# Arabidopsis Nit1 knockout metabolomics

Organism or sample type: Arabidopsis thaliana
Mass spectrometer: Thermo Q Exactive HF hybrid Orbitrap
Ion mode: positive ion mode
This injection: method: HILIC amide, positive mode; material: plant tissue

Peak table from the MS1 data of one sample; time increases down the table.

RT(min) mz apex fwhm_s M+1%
1.07 372.3476 1.3e6 2 -
1.08 309.2275 2.7e6 2 17
1.08 118.0652 2.1e6 10 -
1.08 173.1650 1.9e6 2 -
1.08 326.2540 1.7e6 2 -
1.08 142.1228 1.5e6 2 -
1.08 128.1071 1.2e6 3 -
1.08 172.0971 1.1e6 2 -
1.09 247.1841 4.3e6 2 -
1.09 224.1081 3.1e6 2 11
1.09 138.1279 2.1e6 2 -
1.09 240.0820 1.5e6 2 -
1.09 193.0505 2.4e6 2 -
1.09 237.1093 2.3e6 2 -
1.09 471.3800 1.6e6 2 -
1.09 186.1490 1.4e6 2 -
1.09 242.1754 1.4e6 2 -
1.09 133.0682 1.3e6 2 -
1.09 214.0334 7.5e5 2 -
1.11 135.1016 3.1e6 2 -
1.11 115.0367 1.7e6 2 -
1.11 205.0974 1.6e6 2 -
1.11 111.0918 9.7e5 5 -
1.11 89.0420 7.8e5 2 -
1.11 71.9904 6.5e6 2 -
1.11 223.0935 4.8e6 3 6
1.11 118.0686 3.1e6 2 -
1.11 200.0177 2.9e6 2 -
1.11 130.0653 2.8e6 2 -
1.11 98.0602 2.0e6 3 -
1.11 182.0271 2.0e6 3 -
1.11 210.0926 1.5e6 2 -
1.11 215.9918 1.3e6 2 -
1.11 124.1122 1.1e6 2 -
1.11 233.1687 9.4e5 2 -
1.11 195.0624 8.7e5 2 -
1.11 63.9983 8.3e5 2 -
1.11 115.0343 7.8e5 2 -
1.12 164.0200 5.8e6 2 -
1.12 158.0271 3.9e6 7 -
1.12 118.0322 2.8e6 1 -
1.12 117.1024 1.1e6 3 -
1.12 105.0370 9.2e5 2 -
1.13 607.2921 4.5e6 2 42
1.13 172.1333 2.6e6 3 11
1.14 102.1279 3.9e6 4 -
1.14 111.1169 3.3e6 2 8
1.14 145.0973 1.5e6 2 -
1.14 258.0113 9.6e5 2 -
1.14 159.1129 6.2e6 2 7
1.14 80.0496 3.9e6 2 -
1.14 144.0479 3.8e6 2 -
1.14 180.0689 3.7e6 2 -
1.14 230.2118 3.2e6 2 15
1.14 103.0577 9.4e5 1 -
1.15 131.0526 3.9e6 2 -
1.15 144.9824 2.2e6 7 5
1.15 116.0707 9.4e5 1 14
1.16 124.0759 5.4e6 2 8
1.16 237.1699 3.3e6 3 13
1.16 158.1177 1.3e6 3 -
1.16 184.1334 7.9e5 2 -
1.17 138.1126 6.4e6 2 6
1.17 210.1703 3.3e6 2 8
1.17 116.0707 2.3e6 2 5
1.17 117.0911 1.3e6 2 -
1.17 215.1255 9.5e5 2 6
1.17 177.0945 8.8e5 2 -
1.18 244.1910 2.5e6 2 16
1.18 103.0754 1.8e6 1 11
1.18 96.0807 1.3e6 2 -
1.18 165.1123 1.2e6 2 -
1.18 97.0762 9.5e5 3 -
1.19 130.0864 2.5e6 2 -
1.19 154.1228 1.3e6 2 -
1.19 124.0395 1.3e6 2 -
1.19 143.0526 8.6e5 2 -
1.20 205.1372 4.6e6 2 11
1.20 126.0915 3.5e6 2 -
1.20 161.0788 2.7e6 2 -
1.20 115.0577 1.4e6 2 -
1.20 182.0612 1.4e6 2 -
1.20 198.0352 1.3e6 2 -
1.20 186.1126 1.2e6 2 -
1.20 177.1057 1.0e6 2 -
1.20 165.1024 7.9e5 2 -
1.20 88.0758 4.3e6 38 -
1.20 158.0273 4.2e6 7 8
1.20 416.0659 1.5e6 2 -
1.20 147.0473 9.6e5 2 -
1.21 272.2222 5.1e6 2 -
1.21 102.1279 3.7e6 6 -
1.21 179.0738 2.5e6 2 -
1.22 184.0195 4.6e6 3 -
1.22 254.2117 2.2e6 2 -
1.22 218.1212 1.5e6 1 -
1.22 221.0923 5.2e6 2 -
1.22 145.5803 1.5e6 3 -
1.22 75.0264 1.4e6 2 -
1.22 145.1204 1.3e6 2 -
1.22 117.0369 1.3e6 2 -
1.22 148.2211 1.2e6 2 -
1.22 143.9519 1.1e6 2 -
1.23 147.0605 4.8e6 2 -
1.23 63.9982 2.9e6 2 -
1.23 245.1322 2.7e6 2 -
1.23 85.0108 1.9e6 2 -
1.23 65.0059 1.7e6 2 -
1.23 81.0336 1.4e6 3 -
1.24 82.0651 2.5e6 2 -
1.24 146.5491 1.3e6 2 -
1.24 447.3471 8.9e5 2 -
1.24 593.4425 8.4e5 2 -
1.24 103.0577 7.5e5 2 -
1.24 149.0743 4.1e6 3 -
1.25 210.0621 1.5e6 2 -
1.26 175.0868 3.1e6 2 -
1.26 223.1543 1.1e6 3 -
1.27 152.1283 5.7e6 2 -
1.27 135.1017 5.2e6 1 -
1.27 157.0837 3.2e6 2 -
1.27 160.0758 2.1e6 2 12
1.27 117.0912 2.0e6 2 -
1.27 615.4557 1.0e6 2 -
1.27 130.0653 9.9e5 3 -
1.27 179.1280 2.1e6 3 -
1.27 792.5627 1.7e6 2 -
1.27 196.1550 8.4e5 2 -
1.28 282.1470 3.5e6 2 16
1.28 289.2489 3.1e6 2 21
1.28 487.3745 1.8e6 2 -
1.28 180.1749 1.7e6 2 -
1.28 61.0464 1.6e6 2 -
1.28 208.1697 1.4e6 2 -
1.28 61.0474 1.1e6 2 -
1.28 245.1753 8.2e5 2 -
1.29 92.0370 1.1e6 6 -
1.29 601.4404 7.5e5 2 -
1.30 103.0867 1.5e6 2 -
1.30 585.4519 1.3e6 2 -
1.30 785.4610 8.8e5 2 -
1.30 74.0965 8.6e5 9 -
1.30 769.4870 8.6e5 2 43
1.30 118.0652 2.3e6 10 -
1.30 259.1477 1.4e6 2 15
1.31 236.1139 1.0e6 2 -
1.32 172.0969 1.5e6 3 8
1.33 252.1572 3.6e6 2 -
1.33 142.0864 1.6e6 3 -
1.33 268.1312 1.6e6 2 -
1.33 102.0551 1.2e6 4 -
1.33 275.2332 9.7e5 2 -
1.34 400.1241 4.2e6 2 19
1.34 200.1283 2.8e6 2 -
1.34 209.1175 1.0e6 2 -
1.35 374.0640 5.2e6 2 -
1.35 381.1659 2.3e6 2 -
1.35 358.0900 1.8e6 2 -
1.35 282.0289 1.2e6 2 -
1.35 264.0296 9.5e5 2 -
1.37 453.3692 5.6e6 2 28
1.37 250.0027 5.3e6 2 -
1.37 270.0092 3.8e6 2 -
1.37 184.1334 2.4e6 1 -
1.37 243.2070 2.0e6 1 -
1.37 439.3535 1.7e6 1 -
1.37 129.1023 1.7e6 2 -
1.37 202.1440 1.6e6 1 -
1.37 135.0475 1.4e6 4 -
1.37 209.1386 1.1e6 2 -
1.37 221.1209 5.3e6 2 -
1.37 252.0725 4.8e6 2 -
1.37 237.0872 4.6e6 2 12
1.37 102.0551 2.6e6 3 15
1.37 224.0235 2.5e6 2 -
1.37 279.1197 2.5e6 1 -
1.37 203.1103 1.9e6 1 -
1.37 153.0911 1.8e6 2 -
1.37 160.1333 1.8e6 3 -
1.37 258.1702 1.6e6 2 -
1.37 209.0810 1.3e6 2 11
1.37 165.1124 1.3e6 2 -
1.37 204.1056 1.2e6 2 -
1.37 107.0856 1.2e6 1 -
1.37 130.0650 1.0e6 2 -
1.37 125.0711 9.8e5 4 -
1.37 158.0925 7.6e5 1 -
1.38 142.1228 5.0e6 2 7
1.38 180.0691 3.8e6 2 -
1.38 207.1053 2.4e6 1 -
1.38 124.1122 2.4e6 1 -
1.38 189.0945 1.6e6 1 -
1.38 152.1071 1.6e6 2 -
1.38 130.0864 1.4e6 2 -
1.38 236.0234 1.3e6 2 -
1.38 125.0962 1.3e6 2 -
1.38 137.0599 8.7e5 2 -
1.38 114.0374 8.6e5 5 -
1.38 397.3066 8.4e5 1 -
1.39 335.1604 2.4e6 1 19
